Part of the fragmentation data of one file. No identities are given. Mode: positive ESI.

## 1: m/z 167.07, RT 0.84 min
79.054 6
106.040 6
107.048 9
123.043 4
124.051 9
134.035 40
139.074 15
152.046 100

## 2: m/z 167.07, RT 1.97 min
79.054 5
106.040 7
107.048 11
123.043 3
124.051 8
134.035 42
139.074 14
152.046 100
153.054 13

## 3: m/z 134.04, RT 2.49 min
60.032 7
62.019 7
64.003 7
72.949 6
78.046 23
96.117 7
105.033 46
106.041 100
109.112 7
109.973 7
110.899 9
113.008 8
117.133 8
130.886 6

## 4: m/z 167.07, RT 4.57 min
79.054 5
106.041 7
107.048 8
123.043 3
124.051 8
134.035 39
139.074 15
152.046 100

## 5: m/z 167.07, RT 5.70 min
79.054 5
106.041 7
107.048 10
123.043 3
124.051 8
134.035 42
139.074 16
152.046 100
153.054 11

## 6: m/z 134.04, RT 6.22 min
64.988 5
78.046 18
78.921 5
88.126 5
91.976 5
94.127 5
105.033 36
106.041 100
112.982 6

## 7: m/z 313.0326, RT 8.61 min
172.980 2
176.802 2
197.137 3
205.153 2
221.865 2
251.739 3
258.051 29
269.044 8
285.038 7
286.046 23
287.054 100
296.032 3
299.017 30
305.980 3

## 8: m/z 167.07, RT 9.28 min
79.054 4
106.041 6
107.048 10
124.051 8
134.035 42
139.075 15
152.046 100

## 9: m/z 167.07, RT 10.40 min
79.054 6
106.041 7
107.048 11
123.043 3
124.051 9
134.035 41
139.075 15
152.046 100
153.054 13

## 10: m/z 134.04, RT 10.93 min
54.030 6
61.912 7
63.093 6
71.915 6
72.074 6
73.107 7
73.969 6
78.046 19
79.075 9
101.938 5
105.033 48
106.041 100
121.917 7

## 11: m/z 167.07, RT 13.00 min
79.054 5
87.009 2
105.033 2
106.041 6
107.048 11
123.043 3
124.051 7
134.035 44
139.075 15
152.046 100

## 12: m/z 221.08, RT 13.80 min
55.931 4
56.947 4
75.971 4
76.893 5
189.213 4
191.033 85
193.085 6
199.063 12
206.056 100

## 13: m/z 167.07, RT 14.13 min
79.054 5
106.040 7
107.048 10
123.043 3
124.051 8
134.035 41
139.074 16
152.046 100
153.054 11

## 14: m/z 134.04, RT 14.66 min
54.049 6
70.059 5
78.046 19
90.958 5
101.956 6
105.033 43
106.041 100
106.863 6
112.948 5

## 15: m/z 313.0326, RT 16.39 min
186.166 3
195.767 4
195.825 3
258.051 28
267.243 3
269.043 9
271.024 3
285.038 8
286.046 22
287.053 100
289.988 3
296.028 3
297.038 3
299.017 29

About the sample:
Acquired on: LTQ Orbitrap
Sample: extract: 75% methanol with 0.1% formic acid; material: polyphenol standard compound; run type: standard
Data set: MSn study of polyphenol standards
Repository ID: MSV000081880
